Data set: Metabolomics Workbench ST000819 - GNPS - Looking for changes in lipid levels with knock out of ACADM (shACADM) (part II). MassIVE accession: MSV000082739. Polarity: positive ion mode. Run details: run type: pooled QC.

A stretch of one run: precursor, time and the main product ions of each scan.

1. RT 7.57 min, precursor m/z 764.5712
{"ms2": [[101.1083, 337], [102.1291, 627], [184.0730, 335], [369.3453, 309], [551.3371, 284], [579.5352, 1453], [607.3883, 239], [663.4521, 1222], [762.1223, 417], [764.5709, 10000]]}

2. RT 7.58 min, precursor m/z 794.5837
{"ms2": [[132.1375, 10000], [184.0743, 4007], [610.6123, 553], [611.6149, 2240], [653.5853, 972], [734.5934, 697], [734.6288, 454], [735.6061, 5552], [736.5678, 1063], [787.6617, 1884]]}

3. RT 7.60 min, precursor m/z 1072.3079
{"ms2": [[281.0510, 362], [341.0159, 321], [355.0682, 1522], [371.1002, 1504], [429.0871, 1072], [445.1173, 1133], [503.1059, 479], [519.1362, 208], [1037.2642, 1244], [1072.3035, 10000]]}

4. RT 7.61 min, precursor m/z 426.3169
{"ms2": [[118.9229, 138], [136.9272, 99], [162.9465, 1359], [184.0754, 360], [222.0142, 378], [264.2704, 1251], [294.1938, 145], [409.2826, 86], [417.3148, 1437], [426.3205, 10000]]}

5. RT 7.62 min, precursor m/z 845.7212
{"ms2": [[184.0732, 1600], [787.6663, 10000], [845.7199, 1865]]}

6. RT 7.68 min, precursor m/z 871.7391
{"ms2": [[184.0731, 1365], [813.6821, 10000], [871.7350, 1953]]}

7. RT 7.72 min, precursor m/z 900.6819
{"ms2": [[184.0730, 1031], [813.6845, 1848], [841.6039, 102], [842.6625, 656], [900.6833, 10000]]}

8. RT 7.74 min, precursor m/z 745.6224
{"ms2": [[586.5898, 1954], [604.6007, 6426], [727.6124, 947], [745.6149, 10000]]}

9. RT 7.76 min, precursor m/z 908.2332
{"ms2": [[266.9978, 173], [281.0520, 549], [341.0170, 467], [355.0703, 1621], [371.1024, 1740], [429.0878, 804], [445.1199, 1411], [519.1346, 302], [850.6686, 718], [908.2361, 10000]]}

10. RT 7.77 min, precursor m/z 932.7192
{"ms2": [[184.0723, 743], [801.6879, 695], [815.6927, 721], [850.6808, 593], [874.6671, 10000], [879.7391, 1503], [932.7114, 5435]]}

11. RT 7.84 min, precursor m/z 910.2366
{"ms2": [[281.0536, 347], [355.0700, 670], [356.0678, 359], [357.0632, 483], [445.1163, 514], [447.1175, 464], [823.6528, 392], [851.6736, 1287], [852.6783, 3201], [910.2335, 10000]]}

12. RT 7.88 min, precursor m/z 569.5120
{"ms2": [[313.2717, 1217], [551.5002, 10000]]}

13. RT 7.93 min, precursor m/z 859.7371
{"ms2": [[184.0728, 1774], [801.6813, 10000]]}

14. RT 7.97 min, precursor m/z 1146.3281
{"ms2": [[281.0508, 405], [341.0183, 388], [355.0692, 1512], [371.1005, 1622], [429.0881, 1378], [445.1198, 1230], [503.1064, 525], [519.1378, 309], [1111.2875, 1575], [1146.3219, 10000]]}

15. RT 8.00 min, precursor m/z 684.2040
{"ms2": [[207.0319, 184], [221.0836, 430], [266.9973, 183], [281.0500, 276], [295.1037, 135], [341.0171, 1525], [355.0689, 1082], [400.9847, 159], [429.0883, 2612], [684.2011, 10000]]}

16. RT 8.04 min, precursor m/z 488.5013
{"ms2": [[89.0647, 751], [107.0704, 2959], [289.2761, 1632], [303.2910, 765], [359.2065, 707], [430.3711, 800], [471.2923, 762], [471.3391, 1429], [471.4780, 3547], [488.5030, 10000]]}

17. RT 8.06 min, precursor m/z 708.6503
{"ms2": [[88.0783, 457], [88.1133, 4404], [593.5734, 229], [603.5863, 674], [607.4023, 290], [621.6107, 235], [663.4750, 197], [673.6483, 275], [708.6466, 10000]]}

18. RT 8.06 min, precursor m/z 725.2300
{"ms2": [[357.1955, 408], [370.3443, 499], [643.5231, 10000], [665.5112, 1282], [666.4747, 893]]}

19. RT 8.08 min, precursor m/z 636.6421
{"ms2": [[59.0616, 735], [264.2672, 2344], [600.6064, 1003], [601.5012, 793], [601.5227, 556], [618.6183, 9224], [619.5146, 537], [619.5958, 498], [619.6411, 460], [636.6386, 10000]]}

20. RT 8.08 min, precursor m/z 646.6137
{"ms2": [[262.2519, 2302], [264.2680, 1346], [610.5869, 1138], [628.5988, 10000], [646.6114, 3560]]}

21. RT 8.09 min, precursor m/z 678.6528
{"ms2": [[59.0643, 1068], [379.2841, 671], [381.3007, 1018], [461.3688, 430], [517.4241, 428], [573.4812, 394], [580.5392, 638], [601.5265, 664], [661.5341, 569], [678.6481, 10000]]}

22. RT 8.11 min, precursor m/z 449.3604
{"ms2": [[59.0654, 10000], [410.3283, 2370], [419.3350, 3828], [428.8284, 1763]]}

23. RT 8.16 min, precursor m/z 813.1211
{"ms2": [[184.0723, 10000], [632.6159, 843], [632.6595, 2021], [788.6163, 5266], [794.6726, 1699], [794.7113, 1699], [795.6266, 1700], [808.5897, 1714], [809.6415, 4573], [810.6338, 7438]]}

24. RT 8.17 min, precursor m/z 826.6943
{"ms2": [[184.0731, 2629], [654.6153, 959], [778.6074, 2347], [809.6252, 491], [815.6981, 10000]]}

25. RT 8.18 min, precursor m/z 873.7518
{"ms2": [[184.0729, 1250], [815.6995, 10000]]}

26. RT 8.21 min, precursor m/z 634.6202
{"ms2": [[250.2533, 2749], [598.5916, 923], [616.6030, 10000], [634.6132, 3262]]}

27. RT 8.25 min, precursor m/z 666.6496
{"ms2": [[59.0636, 455], [263.2450, 269], [337.2720, 320], [339.2872, 197], [369.3362, 826], [590.5795, 259], [631.5630, 3994], [648.6217, 2050], [649.5672, 547], [666.6415, 10000]]}

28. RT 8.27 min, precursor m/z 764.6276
{"ms2": [[59.0635, 237], [102.1289, 442], [184.0754, 395], [369.3501, 489], [491.3580, 509], [577.5262, 339], [579.5333, 2225], [603.5370, 310], [647.6190, 296], [764.6301, 10000]]}

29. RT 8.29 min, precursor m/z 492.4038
{"ms2": [[102.1277, 10000], [251.0441, 529], [307.1056, 739], [363.1753, 1942], [419.2328, 1672], [475.2979, 3159], [492.4032, 6597]]}

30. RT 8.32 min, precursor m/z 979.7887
{"ms2": [[282.2775, 6566], [583.5059, 3426], [601.5204, 804], [602.5216, 958], [722.5092, 1529], [834.6801, 1177], [878.6964, 1231], [926.7229, 2619], [944.7404, 2208], [962.7540, 10000]]}

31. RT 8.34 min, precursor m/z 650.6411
{"ms2": [[264.2691, 2627], [265.2726, 748], [266.2750, 589], [282.2790, 403], [614.6161, 1147], [632.6303, 10000], [650.6398, 7451]]}

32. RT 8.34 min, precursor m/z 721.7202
{"ms2": [[59.0637, 1718], [88.1134, 1348], [369.3477, 1742], [370.3569, 3654], [604.5995, 2341], [616.6108, 1018], [620.5358, 1799], [622.6280, 977], [634.6191, 952], [721.7207, 10000]]}

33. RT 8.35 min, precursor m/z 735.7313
{"ms2": [[59.0637, 289], [88.1133, 1517], [264.2707, 278], [369.3528, 404], [600.6129, 302], [630.6243, 1449], [648.6311, 809], [718.5335, 440], [718.5731, 294], [735.7324, 10000]]}

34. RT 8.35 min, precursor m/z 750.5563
{"ms2": [[88.1127, 1122], [102.1299, 84], [154.1195, 196], [369.3524, 415], [519.4391, 159], [547.4548, 114], [619.5367, 160], [635.5369, 211], [715.5779, 186], [750.5603, 10000]]}

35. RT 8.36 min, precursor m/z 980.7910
{"ms2": [[601.5155, 4859], [603.5282, 4732], [619.4705, 1492], [639.4882, 1667], [879.7087, 2044], [893.7375, 1510], [927.7308, 10000], [945.7167, 3105], [945.7536, 5541], [963.7479, 1834]]}

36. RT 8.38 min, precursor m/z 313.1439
{"ms2": [[59.0635, 554], [91.0560, 6909], [91.0934, 607], [149.0233, 10000], [205.0851, 2812], [278.2257, 719], [295.1896, 423], [296.1891, 494], [296.2260, 1570], [313.1471, 4556]]}

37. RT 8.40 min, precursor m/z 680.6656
{"ms2": [[59.0642, 1622], [381.2985, 979], [383.3143, 779], [463.3738, 509], [519.4419, 427], [603.5342, 247], [604.6016, 461], [607.3905, 308], [663.4473, 1039], [680.6622, 10000]]}

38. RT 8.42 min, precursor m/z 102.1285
{"ms2": [[58.0681, 2052], [60.0485, 7529], [60.0839, 1927], [72.0831, 444], [74.0986, 1691], [102.1285, 10000]]}

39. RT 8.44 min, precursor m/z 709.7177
{"ms2": [[88.1131, 2571], [236.2369, 186], [264.2677, 156], [586.5818, 121], [604.6011, 1610], [622.6125, 750], [707.4390, 122], [709.7158, 10000]]}

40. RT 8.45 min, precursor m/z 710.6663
{"ms2": [[88.1133, 10000], [89.1166, 1189], [369.3549, 412], [587.5947, 436], [604.6066, 519], [605.6046, 4531], [623.6157, 1747], [675.5746, 447]]}

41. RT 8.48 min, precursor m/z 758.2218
{"ms2": [[147.0651, 148], [207.0313, 140], [221.0835, 368], [281.0510, 1637], [341.0172, 741], [355.0692, 582], [415.0370, 565], [429.0884, 953], [503.1057, 1503], [758.2184, 10000]]}

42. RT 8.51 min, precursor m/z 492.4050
{"ms2": [[88.1115, 657], [102.1290, 10000], [149.0228, 740], [251.0407, 741], [307.1032, 746], [363.1675, 2217], [391.2832, 411], [419.2404, 1119], [475.2881, 2341], [492.4050, 8066]]}

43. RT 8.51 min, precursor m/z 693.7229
{"ms2": [[88.1133, 2485], [262.2532, 662], [606.6168, 1080], [612.6035, 298], [630.6156, 3057], [648.6277, 1152], [658.5800, 306], [671.6010, 172], [675.6525, 167], [693.7172, 10000]]}

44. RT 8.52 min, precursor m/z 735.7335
{"ms2": [[88.1134, 2544], [262.2549, 298], [612.6057, 124], [630.6166, 2075], [644.6205, 121], [648.6281, 1059], [735.7314, 10000]]}

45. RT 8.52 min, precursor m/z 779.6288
{"ms2": [[59.0615, 386], [132.1381, 4417], [474.3345, 180], [732.5700, 185], [744.6213, 1550], [761.6409, 198], [762.6105, 211], [762.6476, 230], [779.6292, 10000]]}

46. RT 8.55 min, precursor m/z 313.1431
{"ms2": [[59.0638, 475], [88.1136, 435], [91.0552, 6582], [149.0229, 10000], [205.0829, 3506], [239.0678, 517], [295.2139, 796], [296.1891, 443], [296.2296, 1614], [313.1450, 5107]]}

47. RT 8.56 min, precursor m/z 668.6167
{"ms2": [[339.2904, 861], [369.3373, 1140], [632.6239, 566], [633.5780, 10000], [650.6425, 4614], [651.5947, 425]]}

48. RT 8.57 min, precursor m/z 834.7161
{"ms2": [[261.2194, 497], [517.4260, 630], [521.4545, 2249], [543.4387, 537], [545.4571, 451], [571.4715, 703], [599.5015, 977], [781.6733, 942], [799.6797, 10000], [834.7107, 5508]]}

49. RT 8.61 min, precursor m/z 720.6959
{"ms2": [[59.0635, 721], [317.2068, 615], [335.2187, 425], [369.3525, 4600], [381.3165, 576], [579.5369, 1214], [619.6235, 844], [703.5491, 534], [703.5754, 1110], [720.6992, 10000]]}

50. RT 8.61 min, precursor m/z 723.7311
{"ms2": [[88.1139, 3098], [264.2694, 322], [319.2241, 224], [369.3522, 2482], [370.3563, 2979], [618.6182, 2010], [636.6301, 1024], [670.5710, 213], [688.5756, 428], [723.7337, 10000]]}

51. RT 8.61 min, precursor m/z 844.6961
{"ms2": [[184.0735, 8343], [185.0771, 771], [351.1322, 758], [407.1992, 823], [545.4178, 1478], [645.4664, 897], [658.6110, 1848], [771.5901, 684], [809.6724, 710], [827.6785, 10000]]}

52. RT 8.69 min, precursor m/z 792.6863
{"ms2": [[88.1130, 1405], [369.3546, 100], [387.2863, 66], [493.3968, 75], [607.5704, 57], [774.5410, 82], [790.1452, 59], [792.6794, 10000]]}

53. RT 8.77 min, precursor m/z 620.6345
{"ms2": [[266.2842, 1366], [284.2891, 230], [354.3730, 604], [525.2061, 88], [533.3500, 119], [602.6199, 2050], [620.6320, 10000]]}

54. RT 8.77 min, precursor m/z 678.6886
{"ms2": [[59.0632, 808], [275.2016, 418], [367.3348, 1836], [369.3512, 10000], [580.5399, 884], [643.5449, 5024], [660.6365, 432], [660.6658, 641], [661.6297, 589], [678.6838, 8462]]}

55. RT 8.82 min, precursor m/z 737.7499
{"ms2": [[88.1135, 4084], [264.2681, 506], [614.6165, 253], [632.6302, 3042], [650.6386, 1390], [737.7459, 10000]]}

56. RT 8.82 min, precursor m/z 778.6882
{"ms2": [[88.1139, 4336], [221.0492, 1234], [473.3267, 3270], [521.4529, 796], [547.4597, 1822], [575.4980, 6289], [672.6257, 1420], [725.6039, 1142], [743.6199, 10000], [761.6233, 1334]]}

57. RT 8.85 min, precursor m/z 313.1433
{"ms2": [[91.0552, 7065], [149.0230, 10000], [205.0842, 3928], [239.0672, 963], [277.2186, 1001], [278.2167, 952], [295.2221, 723], [296.1998, 880], [296.2260, 2424], [313.1441, 6714]]}

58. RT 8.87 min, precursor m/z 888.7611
{"ms2": [[573.4852, 569], [575.5002, 942], [597.4855, 1249], [599.4953, 438], [835.7082, 471], [853.7230, 10000], [888.7568, 3579]]}

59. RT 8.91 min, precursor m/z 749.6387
{"ms2": [[59.0641, 554], [88.1140, 243], [264.2671, 467], [370.3698, 147], [433.3542, 199], [614.6251, 225], [632.6340, 3025], [650.6430, 808], [658.6600, 159], [749.6284, 10000]]}

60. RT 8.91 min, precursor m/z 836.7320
{"ms2": [[261.2189, 643], [523.4722, 2979], [545.4561, 1923], [549.4833, 434], [563.4646, 529], [573.4865, 1565], [783.6885, 1252], [801.6913, 10000], [819.7051, 545], [836.7242, 8760]]}

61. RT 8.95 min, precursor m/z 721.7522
{"ms2": [[59.0642, 2810], [88.1136, 5310], [369.3531, 861], [370.3514, 1170], [397.2725, 423], [616.6358, 252], [634.6494, 1816], [686.6223, 255], [704.5685, 226], [721.7490, 10000]]}

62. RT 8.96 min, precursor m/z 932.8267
{"ms2": [[493.3870, 3492], [533.4185, 4007], [603.5339, 9675], [605.5432, 2851], [613.4841, 2941], [615.4971, 6083], [632.4963, 7006], [633.5008, 8573], [897.7515, 10000], [915.7574, 3324]]}

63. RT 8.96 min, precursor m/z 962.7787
{"ms2": [[599.4993, 1118], [601.5174, 2915], [623.5031, 629], [625.5167, 1948], [645.4877, 446], [647.4989, 376], [927.7421, 7183], [962.7714, 10000]]}

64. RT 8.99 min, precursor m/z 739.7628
{"ms2": [[59.0631, 172], [88.1135, 2739], [634.6498, 428], [652.6602, 1628], [739.7632, 10000]]}

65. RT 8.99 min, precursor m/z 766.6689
{"ms2": [[88.1139, 1161], [100.1126, 84], [102.1290, 422], [103.1333, 73], [132.1403, 174], [184.0715, 70], [577.5158, 75], [646.6343, 64], [647.6627, 79], [766.6682, 10000]]}

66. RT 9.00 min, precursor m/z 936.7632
{"ms2": [[309.2215, 505], [573.4863, 417], [575.5017, 8174], [599.5030, 1532], [601.5181, 1418], [619.4685, 529], [621.4851, 1034], [645.4860, 700], [901.7252, 8652], [936.7549, 10000]]}

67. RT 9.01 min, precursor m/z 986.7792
{"ms2": [[88.1138, 2065], [116.1432, 408], [339.2877, 599], [621.4932, 514], [623.4993, 2053], [625.5181, 6873], [647.5022, 758], [649.5153, 1493], [651.5296, 551], [951.7391, 10000]]}

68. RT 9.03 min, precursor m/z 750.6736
{"ms2": [[88.1141, 3057], [369.3484, 147], [750.6720, 10000]]}

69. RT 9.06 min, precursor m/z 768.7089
{"ms2": [[88.1142, 2411], [102.1277, 10000], [184.0748, 2537], [369.3494, 2309], [579.5298, 3100], [681.5585, 2262], [686.5593, 2272], [686.6448, 9315], [750.5893, 2138], [750.6422, 3324]]}

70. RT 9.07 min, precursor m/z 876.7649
{"ms2": [[261.2205, 699], [559.4699, 1073], [563.5000, 2117], [573.4893, 479], [585.4879, 826], [599.5028, 1426], [823.7178, 889], [841.7253, 10000], [876.7573, 6787]]}

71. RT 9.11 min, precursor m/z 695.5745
{"ms2": [[309.2397, 382], [327.2458, 761], [369.3514, 3010], [580.5364, 2771], [695.5824, 10000]]}

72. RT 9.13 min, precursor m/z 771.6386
{"ms2": [[59.0635, 565], [369.3529, 301], [431.2986, 246], [689.5737, 670], [709.5480, 1312], [711.5775, 1149], [713.5811, 395], [753.5778, 298], [754.5389, 244], [771.6340, 10000]]}

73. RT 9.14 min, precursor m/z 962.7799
{"ms2": [[309.2213, 422], [339.2874, 320], [599.5013, 498], [601.5179, 4307], [623.5046, 579], [625.5179, 972], [645.4874, 732], [647.5002, 436], [927.7416, 7480], [962.7763, 10000]]}

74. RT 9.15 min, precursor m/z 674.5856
{"ms2": [[359.3456, 1737], [639.6203, 10000]]}

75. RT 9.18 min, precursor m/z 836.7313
{"ms2": [[523.4706, 999], [537.4482, 1578], [549.4863, 1181], [551.5021, 351], [563.4677, 2284], [565.4851, 592], [577.5177, 338], [591.4952, 1641], [819.7049, 1047], [836.7275, 10000]]}

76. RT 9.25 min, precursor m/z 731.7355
{"ms2": [[74.0983, 3255], [184.0721, 2005], [369.3497, 4211], [370.3518, 3211], [619.5135, 844], [671.5910, 10000], [713.6155, 883], [713.6976, 1068], [714.4630, 1116], [714.5709, 743]]}

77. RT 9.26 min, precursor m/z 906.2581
{"ms2": [[221.0833, 396], [281.0502, 467], [295.1025, 166], [341.0166, 524], [355.0691, 1456], [415.0358, 123], [429.0874, 2181], [503.1061, 203], [889.2313, 177], [906.2541, 10000]]}

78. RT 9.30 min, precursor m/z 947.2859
{"ms2": [[59.0631, 463], [664.5009, 78], [947.2823, 10000]]}

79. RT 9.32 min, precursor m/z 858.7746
{"ms2": [[88.1125, 4723], [545.4486, 515], [547.4698, 10000], [573.4836, 2354], [575.5035, 683], [599.4987, 7053], [601.5167, 3479], [627.5317, 640], [793.5624, 807], [841.6850, 2902]]}

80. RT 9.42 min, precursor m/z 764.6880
{"ms2": [[102.1289, 665], [465.3948, 782], [467.4064, 464], [493.4254, 2283], [519.4380, 773], [521.4579, 867], [547.4717, 1741], [575.4986, 491], [579.5331, 452], [764.6775, 10000]]}

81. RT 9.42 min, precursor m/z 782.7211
{"ms2": [[88.1135, 2427], [184.0740, 562], [523.4708, 369], [551.5020, 1425], [579.5383, 113], [765.6321, 108], [782.7158, 10000]]}

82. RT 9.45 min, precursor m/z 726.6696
{"ms2": [[88.1131, 557], [439.3808, 240], [453.3934, 630], [467.4076, 1077], [481.4214, 1235], [495.4350, 306], [509.4552, 1501], [523.4676, 226], [537.4852, 242], [726.6663, 10000]]}

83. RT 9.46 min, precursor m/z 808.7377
{"ms2": [[88.1134, 2189], [521.4556, 158], [523.4681, 316], [549.4847, 655], [577.5157, 3198], [791.6779, 225], [808.7324, 10000]]}

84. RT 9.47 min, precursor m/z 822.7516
{"ms2": [[74.0985, 105], [102.1290, 1564], [510.4515, 67], [520.5198, 87], [542.5031, 69], [549.4807, 90], [566.4929, 248], [787.6771, 113], [805.6784, 84], [822.7437, 10000]]}

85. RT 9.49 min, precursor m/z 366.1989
{"ms2": [[81.0713, 639], [88.1142, 5455], [157.1010, 851], [158.1059, 575], [184.1188, 841], [197.1344, 842], [201.0454, 1209], [279.0919, 10000], [331.2476, 800], [366.1945, 2884]]}

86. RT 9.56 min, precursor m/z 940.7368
{"ms2": [[577.5140, 5073], [579.5303, 2282], [595.4692, 1430], [603.5316, 2637], [621.4869, 2470], [623.4989, 1233], [641.5131, 775], [649.5187, 1050], [905.7568, 10000], [923.7650, 3878]]}

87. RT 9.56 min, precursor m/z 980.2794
{"ms2": [[221.0834, 329], [281.0500, 758], [295.1027, 136], [341.0171, 331], [355.0688, 830], [415.0347, 212], [429.0869, 1282], [503.1051, 1138], [963.2541, 203], [980.2727, 10000]]}

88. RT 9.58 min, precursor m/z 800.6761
{"ms2": [[501.3950, 832], [527.4061, 1156], [577.5167, 3452], [800.6733, 10000]]}

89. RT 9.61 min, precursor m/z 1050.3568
{"ms2": [[88.1140, 1582], [184.0751, 3941], [793.6454, 850], [1050.3523, 10000]]}

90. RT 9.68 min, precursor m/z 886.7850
{"ms2": [[575.4999, 10000], [577.5161, 956], [613.4808, 654], [869.7194, 3044]]}

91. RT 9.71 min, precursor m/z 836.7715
{"ms2": [[88.1137, 3369], [549.4863, 1072], [563.4661, 169], [575.4997, 194], [577.5164, 3994], [819.7089, 227], [836.7607, 10000]]}

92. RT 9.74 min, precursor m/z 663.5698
{"ms2": [[161.1315, 751], [295.2265, 2378], [369.3495, 10000], [439.1890, 895], [495.2644, 1755], [551.3268, 1823], [576.4152, 1420], [607.3836, 1092], [607.4037, 1157], [663.5625, 5610]]}

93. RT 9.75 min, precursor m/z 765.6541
{"ms2": [[59.0643, 398], [102.1293, 615], [464.3827, 257], [466.4019, 442], [467.4056, 398], [468.4248, 302], [577.5164, 351], [580.5333, 868], [748.7043, 381], [765.6573, 10000]]}

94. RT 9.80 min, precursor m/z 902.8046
{"ms2": [[102.1282, 5225], [590.5252, 391], [591.5253, 515], [873.6933, 370], [885.7545, 235], [902.8037, 10000]]}

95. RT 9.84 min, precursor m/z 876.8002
{"ms2": [[74.0985, 388], [88.1134, 130], [102.1282, 1663], [575.4954, 167], [577.5145, 209], [603.5270, 205], [858.7866, 146], [859.7682, 140], [859.7990, 92], [876.7905, 10000]]}

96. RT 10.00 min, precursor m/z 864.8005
{"ms2": [[88.1135, 3857], [549.4860, 242], [577.5177, 2260], [605.5479, 360], [864.7920, 10000]]}

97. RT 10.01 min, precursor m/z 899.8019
{"ms2": [[597.4873, 522], [598.4888, 1913], [599.4954, 4692], [600.5016, 7236], [601.5081, 9036], [602.5136, 8691], [603.5227, 4068], [604.5272, 3391], [864.7397, 1075], [882.7516, 10000]]}

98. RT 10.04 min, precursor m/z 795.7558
{"ms2": [[495.4406, 5124], [496.4438, 7853], [521.4556, 5716], [522.4592, 10000], [523.4709, 2043], [524.4745, 3586], [549.4874, 2621], [550.4902, 6578], [577.5182, 2695], [578.5212, 7074]]}

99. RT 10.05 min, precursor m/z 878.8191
{"ms2": [[74.0985, 471], [75.1013, 96], [88.1129, 145], [102.1290, 2052], [576.5004, 90], [577.5177, 234], [878.8063, 10000]]}

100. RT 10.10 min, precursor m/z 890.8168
{"ms2": [[88.1139, 2388], [575.5021, 334], [577.5163, 1772], [579.5344, 887], [603.5316, 409], [605.5492, 151], [617.5089, 103], [873.7507, 455], [890.8069, 10000]]}

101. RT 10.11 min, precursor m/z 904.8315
{"ms2": [[74.0982, 434], [88.1141, 228], [102.1287, 1705], [575.5092, 69], [577.5106, 77], [603.5296, 116], [886.8500, 112], [904.8250, 10000]]}

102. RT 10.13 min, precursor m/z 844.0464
{"ms2": [[121.1077, 544], [544.5352, 10000], [546.5459, 2312], [546.5789, 2312], [826.7723, 2844], [826.7905, 4265]]}

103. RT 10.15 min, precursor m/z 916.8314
{"ms2": [[88.1134, 2157], [601.5177, 144], [603.5308, 645], [605.5492, 2493], [899.7679, 500], [916.8221, 10000]]}

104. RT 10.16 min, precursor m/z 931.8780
{"ms2": [[74.0990, 1284], [88.1135, 1489], [102.1288, 10000], [103.1323, 1409], [649.6387, 449]]}

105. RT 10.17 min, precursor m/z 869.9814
{"ms2": [[184.0752, 1250], [264.2619, 1747], [265.2737, 1500], [548.4683, 1438], [552.5016, 722], [589.6036, 746], [782.5626, 10000], [811.6302, 1312], [851.7914, 896], [855.7380, 2246]]}

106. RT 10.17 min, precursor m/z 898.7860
{"ms2": [[263.2361, 991], [337.2728, 634], [339.2884, 786], [575.5009, 657], [599.4982, 8530], [601.5138, 9800], [603.5267, 3318], [863.7450, 1595], [881.7526, 10000], [898.7792, 8247]]}

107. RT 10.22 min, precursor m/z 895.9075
{"ms2": [[88.1136, 4815], [89.1158, 1156], [116.1434, 10000], [117.1478, 1695], [579.5250, 1134], [580.5309, 1044], [598.5869, 1443], [830.6653, 883], [878.7365, 865], [878.8459, 1028]]}

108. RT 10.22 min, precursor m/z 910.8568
{"ms2": [[577.5167, 1447], [589.5196, 10000], [591.5338, 1598], [611.5045, 2206], [612.6075, 1659], [613.5181, 2064], [623.5039, 2636], [637.5189, 1235], [892.8489, 8433], [893.7573, 4090]]}

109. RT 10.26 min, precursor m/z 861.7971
{"ms2": [[561.4867, 4118], [562.4902, 7695], [563.5024, 5529], [564.5054, 10000], [576.5051, 5207], [588.5057, 6536], [601.5170, 3037], [602.5211, 6950], [604.5367, 3113], [844.7436, 3238]]}

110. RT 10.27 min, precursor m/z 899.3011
{"ms2": [[575.5013, 1616], [577.5173, 10000], [578.5208, 2672], [599.5020, 3877], [601.5176, 2610], [603.5330, 1505], [625.5168, 3701], [626.5196, 1122], [881.7551, 2678], [882.7596, 1344]]}

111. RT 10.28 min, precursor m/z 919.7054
{"ms2": [[88.1136, 10000], [89.1167, 1254], [919.7073, 2575]]}

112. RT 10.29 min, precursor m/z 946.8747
{"ms2": [[88.1135, 1006], [116.1437, 6675], [946.8707, 10000]]}

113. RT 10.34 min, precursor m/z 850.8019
{"ms2": [[549.4836, 1182], [550.4887, 3079], [551.4951, 4554], [552.5046, 4772], [553.5080, 5067], [575.5006, 2570], [576.5046, 8596], [577.5077, 10000], [578.5204, 1849], [579.5228, 2195]]}

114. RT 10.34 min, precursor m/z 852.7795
{"ms2": [[551.4957, 445], [552.5002, 789], [553.5070, 854], [554.5125, 970], [555.5136, 411], [577.5092, 1179], [578.5134, 1753], [579.5184, 1427], [580.5291, 398], [852.7783, 10000]]}

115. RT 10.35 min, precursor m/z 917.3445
{"ms2": [[611.8779, 1880], [612.8824, 9375], [613.8894, 7104], [614.8944, 1230], [917.3405, 10000]]}

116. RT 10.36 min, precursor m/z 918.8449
{"ms2": [[88.1135, 436], [612.8843, 877], [613.8890, 10000], [614.8947, 2715], [918.8420, 1991]]}

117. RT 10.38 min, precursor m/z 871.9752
{"ms2": [[537.4784, 2893], [551.4824, 2931], [563.5023, 8648], [572.5782, 10000], [573.4899, 2615], [574.5886, 4781], [577.5102, 5382], [591.5330, 3036], [600.5024, 7075], [784.5695, 5026]]}

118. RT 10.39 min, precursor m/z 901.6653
{"ms2": [[578.5209, 1597], [599.5014, 2628], [600.5045, 4298], [601.5151, 7822], [602.5182, 10000], [603.5314, 6396], [604.5338, 8345], [628.5361, 2423], [866.7654, 1206], [884.7731, 7950]]}
